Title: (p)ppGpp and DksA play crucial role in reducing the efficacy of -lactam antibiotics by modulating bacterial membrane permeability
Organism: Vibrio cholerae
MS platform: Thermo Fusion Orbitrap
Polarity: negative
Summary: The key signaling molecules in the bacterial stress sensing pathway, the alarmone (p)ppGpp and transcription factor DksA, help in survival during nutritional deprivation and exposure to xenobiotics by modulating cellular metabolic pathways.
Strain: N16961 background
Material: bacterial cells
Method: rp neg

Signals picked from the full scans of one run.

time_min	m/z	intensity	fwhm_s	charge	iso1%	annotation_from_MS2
1.23	215.0674	5.4e4	14	-	-
1.26	233.9469	6.2e4	9	-	-
1.26	213.8893	4.7e4	12	1	12
1.26	115.9205	4.2e4	57	-	-
1.29	89.0242	7.6e5	9	1	3
1.29	174.0407	1.8e5	12	1	7
1.29	157.0117	1.0e5	9	-	-
1.32	306.0767	4.2e5	12	1	11
1.32	117.9285	5.2e4	60	-	-
1.32	328.0587	5.0e4	11	1	11
1.41	122.0246	1.8e6	9	1	6	C6H4NO2-
1.41	190.0121	2.9e5	9	1	9
1.41	207.0023	1.6e5	11	1	8
1.41	678.0958	9.5e4	21	1	23	C20H30N3O19P2-
1.41	267.0389	8.8e4	7	-	-
1.41	342.8776	8.2e4	7	-	-
1.41	312.9528	7.4e4	9	-	-
1.41	344.8746	5.9e4	7	-	-
1.41	282.8664	5.3e4	9	-	-
1.41	292.8953	5.1e4	9	-	-
1.41	284.8635	4.7e4	9	-	-
1.41	284.9579	4.2e4	9	-	-
1.44	147.0297	8.2e5	11	1	5
1.44	129.0192	1.5e5	11	1	5
1.50	96.9599	9.4e4	55	-	-
1.53	132.8677	4.5e4	44	-	-
1.56	146.9232	4.2e4	39	-	-
1.59	191.0197	6.3e5	12	1	7	Citric acid, C6H8O7 [M-H]-
1.59	145.9307	1.6e5	173	-	-
1.59	289.9369	7.5e4	14	1	9
1.59	214.8800	5.4e4	27	-	-
1.59	192.9288	5.0e4	19	-	-
1.59	111.0086	4.0e4	11	-	-
1.62	235.9262	5.3e5	173	-	-
1.62	129.9756	7.3e4	41	-	-
1.62	243.8995	6.2e4	16	-	-
1.62	267.0723	6.1e4	11	1	9	C9H15O9-
1.67	101.0242	1.2e5	28	1	4
1.73	203.0187	2.0e5	11	1	6	C6H4N4NaO3-
1.76	135.0311	3.8e6	11	1	6	C5H3N4O-
1.76	128.0352	3.1e5	12	1	6
1.76	271.0063	9.0e4	11	1	9
1.76	136.0281	5.2e4	9	-	-
1.76	279.9539	4.8e4	9	-	-
1.76	220.0089	4.7e4	11	-	-
1.76	347.9413	4.4e4	11	-	-
1.76	181.0367	4.3e4	9	-	-	C6H5N4O3-
1.82	285.9087	5.7e4	172	-	-
1.91	115.0035	1.7e6	11	1	4
1.91	182.9911	1.9e5	11	1	6
1.91	71.0137	1.4e5	11	1	5
1.91	199.9813	1.0e5	11	-	-
1.91	305.9318	5.2e4	11	-	-
1.91	277.8424	4.9e4	9	-	-
1.91	275.8453	4.5e4	9	-	-
1.97	93.0077	4.6e4	94	-	-
2.06	207.9312	2.6e5	173	-	-
2.06	330.0611	7.4e4	18	-	-	Deoxyadenosine monophosphate, C10H14N5O6P [M-H]-
2.06	239.9031	6.9e4	172	-	-
2.09	246.0174	3.5e5	9	1	9	C8H9NO6P-
2.09	243.8995	4.8e4	32	-	-
2.09	252.9164	4.3e4	170	-	-
2.18	195.8108	4.9e4	32	-	-
2.21	117.0192	3.0e6	9	1	5
2.21	73.0293	2.4e5	9	1	3
2.21	185.0067	1.4e5	9	1	5
2.21	201.9969	1.2e5	9	-	-
2.21	261.9419	1.2e5	11	1	10
2.21	187.8609	1.1e5	35	1	4
2.21	257.0280	9.6e4	9	-	-
2.21	277.8610	7.7e4	9	-	-
2.21	279.8580	6.7e4	9	-	-
2.21	99.0086	6.6e4	11	-	-
2.21	241.8843	6.6e4	9	-	-
2.21	206.9887	6.5e4	11	1	8
2.21	197.8079	6.2e4	34	-	-
2.21	214.8800	5.6e4	32	-	-
2.21	243.8813	4.3e4	9	-	-
2.21	117.9285	4.0e4	67	-	-
2.24	204.0336	4.0e4	12	-	-
2.32	206.9727	9.4e4	154	-	-
2.32	217.8656	4.1e4	14	-	-
2.35	178.9777	1.2e5	175	-	-
2.35	146.9385	7.2e4	62	-	-
2.35	93.0077	5.2e4	39	-	-
2.41	248.0541	6.4e4	11	1	14	C10H11NNaO5-
2.41	102.9566	3.9e4	18	-	-
2.44	180.0666	4.6e4	11	1	13
2.47	387.9849	1.4e5	14	1	13
2.50	243.0624	3.2e6	14	1	10
2.50	289.0679	2.8e6	14	1	11
2.50	306.0581	1.8e6	12	1	10
2.50	279.0391	8.0e5	12	1	11
2.50	311.0498	2.6e5	14	1	11
2.50	357.0554	7.1e4	12	1	15
2.50	379.0373	6.9e4	14	1	14
2.53	367.9273	4.4e4	14	1	9
2.71	75.0086	2.5e5	177	-	-
2.74	275.0100	5.1e4	9	-	-
2.74	256.9553	5.0e4	103	-	-
2.77	146.9658	8.4e5	78	-	-
2.77	101.0242	4.6e4	106	-	-
2.77	102.9566	4.3e4	21	-	-
2.94	257.0780	2.2e5	14	1	12	C10H13N2O6-
2.97	133.0505	4.1e4	11	-	-
3.00	102.9566	4.8e4	23	-	-
3.00	82.9717	3.9e4	50	-	-
3.03	146.9385	7.2e4	32	-	-
3.09	611.1451	8.9e4	23	1	24
3.18	146.9385	7.6e4	46	-	-
3.21	96.9694	6.2e4	19	-	-
3.41	145.0505	1.9e5	9	1	6
3.41	102.9566	4.9e4	27	-	-
3.41	119.9468	4.2e4	71	-	-
3.41	117.0191	3.9e4	11	-	-
3.44	87.0086	8.7e4	248	-	-
3.44	207.8367	5.7e4	76	-	-
3.44	205.8396	5.6e4	48	-	-
3.44	96.9694	5.1e4	12	-	-
3.44	197.8079	4.8e4	46	-	-
3.44	195.8108	4.3e4	12	-	-
3.47	219.8454	4.9e4	83	-	-
3.50	158.9784	5.6e4	163	-	-
3.56	282.0846	6.8e5	7	1	11
3.56	350.0720	8.5e4	7	1	10
3.56	345.0802	5.5e4	7	-	-
3.56	265.8511	4.3e4	81	-	-
3.59	190.9284	1.3e5	175	-	-
3.62	273.0730	1.2e5	7	-	-	C10H13N2O7-
3.62	227.0674	6.1e4	7	-	-
3.62	290.0632	4.5e4	7	-	-
3.68	174.9560	1.7e5	170	-	-
3.68	129.9756	1.1e5	101	-	-
3.68	678.0959	5.8e4	37	1	25
3.68	96.9694	4.8e4	19	-	-
3.71	378.0978	1.6e5	9	1	12
3.74	394.0658	1.5e5	9	1	12	C12H17N3O10P-
3.74	162.8390	8.7e4	65	-	-
3.74	257.8193	6.9e4	65	-	-
3.74	255.8222	6.8e4	78	-	-
3.77	145.0505	1.2e6	7	1	6
3.77	213.0381	1.3e5	7	-	-
3.77	187.8609	1.3e5	65	-	-
3.77	160.8419	8.6e4	9	-	-
3.77	189.8580	8.4e4	65	-	-
3.77	259.1301	5.4e4	7	-	-
3.77	214.8800	4.1e4	78	-	-
3.80	524.6266	1.9e5	11	2	39
3.80	358.0829	5.2e4	7	-	-
3.80	115.0399	4.2e4	12	-	-
3.83	158.9784	5.6e4	9	1	15
3.83	180.9731	5.5e4	81	-	-
3.83	248.9606	4.0e4	81	-	-
3.86	312.0952	1.8e6	7	-	-
3.86	329.0853	5.0e5	7	-	-
3.86	302.0663	3.1e5	7	-	-
3.86	134.0471	1.5e5	7	-	-
3.89	147.0661	2.1e5	7	-	-
3.89	245.1144	1.9e5	7	-	-	Val-Glu, C10H18N2O5 [M-H]-
3.89	352.0512	1.0e5	9	-	-
3.89	403.0485	7.8e4	9	-	-
3.89	325.0323	7.6e4	7	-	-
3.92	267.0737	1.8e7	7	1	11
3.92	535.1545	2.3e6	5	1	21	C20H23N8O10-
3.92	330.0693	9.5e5	7	1	11	C10H12N5O8-
3.92	335.0611	7.8e5	9	1	11
3.92	303.0503	4.1e5	7	-	-
3.92	268.0712	2.1e5	7	-	-
3.92	411.9961	1.5e5	7	-	-
3.92	305.0474	1.5e5	7	-	-
3.92	135.0310	7.8e4	7	-	-
3.92	313.0792	6.9e4	5	-	-
3.92	573.1274	4.3e4	5	-	-
3.95	282.0846	8.7e6	7	1	11
3.95	550.1654	1.6e6	7	1	21
3.95	611.1817	6.8e5	5	-	-	C21H27N10O12-
3.95	328.0901	6.7e5	7	1	12	C11H14N5O7-
3.95	596.1709	4.7e5	7	1	22
3.95	345.0802	3.6e5	9	-	-
3.95	318.0612	2.7e5	9	-	-
3.95	572.1473	1.9e5	7	1	22
3.95	613.1611	1.9e5	7	-	-
3.95	586.1422	1.8e5	7	-	-
3.95	283.0817	1.3e5	7	-	-
3.95	580.1301	6.0e4	7	-	-
3.95	150.0420	5.9e4	7	-	-
3.95	588.1389	5.3e4	7	-	-
3.95	602.1571	4.3e4	7	-	-
3.98	350.0719	5.0e5	7	1	11
3.98	320.0583	9.3e4	9	-	-
3.98	427.0070	7.9e4	7	-	-
3.98	367.0621	5.5e4	7	-	-
3.98	418.0595	5.3e4	9	-	-
3.98	340.0431	4.3e4	7	-	-
4.03	438.5842	8.8e5	16	2	29
4.03	878.1759	5.9e4	14	1	33
4.06	373.1003	1.4e5	7	-	-
4.06	80.9747	7.0e4	11	-	-
4.06	285.9087	4.4e4	126	-	-
4.09	207.9312	1.3e5	80	1	3
4.09	145.9307	9.9e4	161	-	-
4.09	203.0561	7.3e4	7	-	-	C8H11O6-
4.12	251.0787	6.3e5	7	-	-
4.12	266.0897	2.8e5	7	-	-	C10H12N5O4-
4.12	319.0661	6.8e4	9	-	-	C11H12N4NaO6-
4.12	231.0446	5.4e4	5	-	-
4.12	256.9553	5.3e4	168	-	-
4.12	96.9599	4.5e4	12	-	-
4.12	265.8511	3.8e4	27	-	-
4.15	303.0835	1.5e5	5	-	-	C11H15N2O8-
4.15	257.0781	1.3e5	5	-	-
4.15	374.0872	8.5e4	7	-	-	C12H17N5O7P-
4.15	320.0737	7.9e4	5	-	-
4.15	219.8454	4.9e4	27	-	-
4.18	235.9262	3.4e5	152	-	-
4.21	190.9284	1.2e5	316	-	-
4.21	102.9566	5.9e4	35	-	-
4.24	588.6560	1.6e5	9	2	45
4.24	146.9385	7.3e4	42	-	-
4.24	158.9784	5.8e4	21	-	-
4.24	239.9031	4.6e4	163	-	-
4.24	462.0671	4.4e4	11	-	-
4.27	244.0828	9.7e4	7	-	-	C10H14NO6-
4.27	115.9205	3.9e4	37	-	-
4.30	283.0686	1.1e6	5	1	10
4.30	351.0560	1.2e5	5	-	-
4.33	595.6639	2.6e6	9	2	52
4.33	606.6548	2.4e5	9	2	46
4.33	622.1196	1.8e5	9	2	61
4.33	261.0552	1.8e5	7	-	-	C9H13N2O5S-
4.33	806.3431	9.8e4	5	1	37
4.33	255.8222	6.6e4	27	-	-
4.33	257.8193	6.5e4	27	-	-
4.33	617.6460	5.9e4	9	2	38
4.33	368.0462	4.4e4	7	-	-
4.39	274.0935	4.5e6	7	1	12	C11H16NO7-
4.39	342.0808	3.2e5	5	1	15	C12H17NNaO9-
4.39	310.0701	8.3e4	5	-	-
4.39	359.0710	7.2e4	5	-	-
4.39	410.0683	5.7e4	7	-	-
4.42	337.0891	4.3e5	7	-	-
4.42	735.3059	6.4e4	7	-	-
4.48	320.0737	3.3e5	7	-	-
4.48	303.0836	2.8e5	11	-	-	C11H15N2O8-
4.48	326.0443	6.9e4	5	-	-
4.54	477.1729	9.9e4	7	-	-
4.54	382.5506	5.8e4	16	1	7
4.57	287.0886	1.8e5	7	-	-	C11H15N2O7-
4.57	304.0788	9.1e4	7	-	-
4.57	241.0831	6.9e4	7	-	-
4.57	286.1774	4.3e4	5	-	-
4.59	806.3430	3.6e5	7	1	33
4.59	296.1002	8.7e4	7	-	-
4.59	828.3253	5.8e4	7	-	-
4.59	360.1779	4.3e4	5	-	-
4.62	102.9566	5.2e4	7	-	-
4.65	217.1194	5.0e4	7	-	-
4.68	523.1684	1.6e5	7	1	24	C22H27N4O11-
4.71	646.2581	1.1e5	5	-	-
4.74	102.9566	5.2e4	7	-	-
4.74	119.9468	5.1e4	64	-	-
4.77	259.1301	1.2e5	7	1	13
4.77	258.1461	7.3e4	7	-	-
4.80	111.0198	5.3e4	50	-	-
4.83	686.1420	1.8e5	7	1	20	3'-Dephosphocoenzyme A, C21H35N7O13P2S [M-H]-
4.83	146.9385	7.2e4	19	-	-
4.86	93.0077	5.3e4	129	-	-
4.89	357.0893	1.7e5	5	-	-
4.92	218.1034	3.2e5	5	-	-	pantothenic acid, C9H17NO5 [M-H]-
4.92	325.0792	7.6e4	5	-	-
4.95	185.0455	9.3e5	7	1	9	C8H9O5-
4.95	141.0556	6.1e5	7	-	-
4.95	97.0657	4.1e5	7	-	-
4.95	207.0275	2.6e5	5	-	-
4.95	231.1351	1.3e5	7	-	-	C10H19N2O4-
4.95	187.8609	1.2e5	41	-	-
4.95	160.8419	1.1e5	41	-	-
4.95	162.8390	9.6e4	39	-	-
4.95	189.8580	7.6e4	41	-	-
4.95	257.8193	6.6e4	41	-	-
4.95	270.0233	4.5e4	5	-	-
5.01	259.1301	6.5e4	7	-	-
5.04	101.0242	4.2e4	106	-	-
5.07	146.9385	7.0e4	21	-	-
5.10	206.9727	7.9e4	117	-	-
5.10	758.2390	5.7e4	5	1	32
5.13	324.0951	1.7e6	5	1	14	C12H14N5O6-
5.13	392.0826	2.2e5	5	-	-	C13H15N5NaO8-
5.13	387.0908	1.1e5	5	-	-
5.13	360.0719	8.6e4	5	-	-	C12H15ClN5O6-
5.13	370.1006	7.2e4	5	-	-	C13H16N5O8-
5.13	176.0386	4.9e4	7	-	-
5.13	460.0701	4.6e4	5	-	-
5.16	717.2953	2.8e5	7	1	33	C29H45N6O15-
5.16	532.2628	8.0e4	5	1	22	C22H38N5O10-
5.16	739.2774	4.3e4	5	-	-
5.16	229.1559	4.3e4	5	-	-
5.18	309.0843	7.4e5	5	1	15	C12H13N4O6-
5.18	149.0276	2.6e5	7	-	-
5.18	377.0717	7.6e4	5	-	-	C13H14N4NaO8-
5.18	227.1402	6.2e4	7	-	-
5.24	111.0198	5.6e4	112	-	-
5.24	93.0077	5.3e4	23	-	-
5.27	728.2286	2.8e5	7	-	-	C30H34N9O13-
5.27	117.0555	5.9e4	5	-	-
5.27	750.2109	5.1e4	5	1	31	C30H33N9NaO13-
5.33	145.0505	6.0e4	25	-	-
5.36	207.9312	7.3e4	92	-	-
5.42	271.0702	5.1e4	5	-	-
5.45	115.9205	5.1e4	69	-	-
5.45	229.1558	4.7e4	7	-	-
5.51	181.0506	1.6e5	5	1	12
5.51	119.9468	6.2e4	11	-	-
5.54	726.2130	1.9e5	7	1	32
5.57	547.0638	7.8e4	7	1	9
5.60	227.0198	1.2e5	7	-	-
5.63	342.0879	5.6e5	7	1	13
5.63	359.0781	1.6e5	5	-	-
5.63	332.0592	1.4e5	5	-	-
5.63	134.0471	6.2e4	16	-	-
5.63	128.0174	5.4e4	12	-	-
5.63	334.0562	5.2e4	5	-	-
5.69	92.0068	1.3e5	592	-	-
5.81	129.0555	6.4e4	7	1	9
5.84	229.1558	1.6e5	7	-	-	C11H21N2O3-
5.87	340.1264	2.7e5	7	-	-
5.87	357.1166	9.4e4	7	-	-
5.90	119.9468	6.3e4	28	-	-
5.95	138.0559	5.4e4	5	-	-
6.04	183.0662	9.2e4	20	1	12	C9H11O4-
6.04	314.2088	4.5e4	7	-	-
6.07	784.1503	1.9e5	7	-	-
6.13	344.1829	6.8e4	7	-	-	C15H26N3O6-
6.19	129.0556	9.0e4	9	1	6
6.31	119.9468	6.7e4	19	-	-
6.31	93.0077	5.5e4	55	-	-
6.37	87.0086	7.9e4	199	-	-
6.37	101.0242	3.9e4	12	-	-
6.40	115.9205	4.6e4	57	-	-
6.52	121.0293	5.2e4	12	-	-
6.60	455.0976	7.2e5	7	1	18
6.72	243.1715	2.2e5	9	1	12
6.72	146.9385	6.8e4	112	-	-
6.75	122.0246	7.1e4	183	-	-
6.96	357.2146	4.9e4	7	-	-
6.99	180.9731	9.2e4	344	-	-
7.05	221.9469	7.2e4	278	-	-
7.05	111.0198	4.8e4	195	-	-
7.11	330.2036	4.3e4	11	-	-	C15H28N3O5-
7.13	421.1367	1.1e5	7	-	-	C18H21N4O8-
7.13	375.1312	6.0e4	5	-	-
7.19	130.9440	4.2e4	108	-	-
7.25	377.1356	6.0e4	7	-	-
7.25	172.0979	4.8e4	7	-	-	C8H14NO3-
7.28	131.0712	5.7e4	11	-	-
7.34	146.9385	6.4e4	112	-	-
7.40	93.0077	5.2e4	28	-	-
7.46	712.8435	4.6e4	7	2	81
7.55	165.0556	1.9e5	7	-	-	3-phenyllactic acid, C9H10O3 [M-H]-
7.58	93.0077	5.0e4	164	-	-
7.58	359.1251	3.9e4	5	-	-
7.70	146.9658	1.4e6	308	-	-
7.70	182.9886	3.9e4	58	-	-	C3HF6O2-
7.73	130.9440	5.2e4	21	-	-
7.78	173.0819	1.5e5	7	1	8	Suberic acid, C8H14O4 [M-H]-
7.81	244.9855	1.1e5	30	1	6
7.90	171.0662	7.3e4	9	-	-
7.90	180.9893	6.7e4	30	-	-
8.11	276.9918	1.5e5	51	-	-	C6H4F6NaO4-
8.11	291.0075	1.1e5	60	1	8
8.11	485.2044	7.3e4	7	-	-	C24H29N4O7-
8.14	343.1400	3.1e5	7	1	19	C16H23O8-
8.14	297.1345	4.7e4	12	1	17
8.17	137.0243	1.1e5	7	-	-	C7H5O3-
8.17	192.9894	4.8e4	50	-	-
8.20	231.0062	4.9e4	19	-	-
8.23	212.9956	6.1e4	28	-	-
8.23	218.9862	4.4e4	18	-	-
8.26	191.9462	5.2e4	278	-	-
8.35	262.9762	5.0e4	11	-	-
8.38	187.0976	6.1e5	7	1	9	Azelaic acid, C9H16O4 [M-H]-
8.38	247.0012	1.3e5	23	1	6
8.38	228.9906	9.9e4	18	-	-
8.38	209.0795	7.1e4	7	-	-	C9H14NaO4-
8.38	241.0106	6.4e4	32	-	-
8.40	245.0018	8.4e4	23	-	-
8.40	145.0869	5.2e4	7	-	-
8.52	174.9560	3.1e5	332	-	-
8.55	323.0137	9.2e4	64	1	8
8.58	308.9980	2.2e5	36	1	8	C7H5F7NaO4-
8.58	279.0073	7.2e4	20	-	-
8.58	337.0293	4.1e4	62	-	-
8.61	242.9437	9.7e4	248	-	-
8.64	129.9756	2.5e5	296	-	-
8.67	294.9824	2.1e5	11	1	5
8.67	119.9468	9.7e4	179	-	-
8.67	230.9862	8.8e4	16	-	-
8.67	355.0199	8.3e4	59	1	12
8.67	232.9855	4.5e4	11	-	-
8.67	273.0169	4.4e4	101	-	-
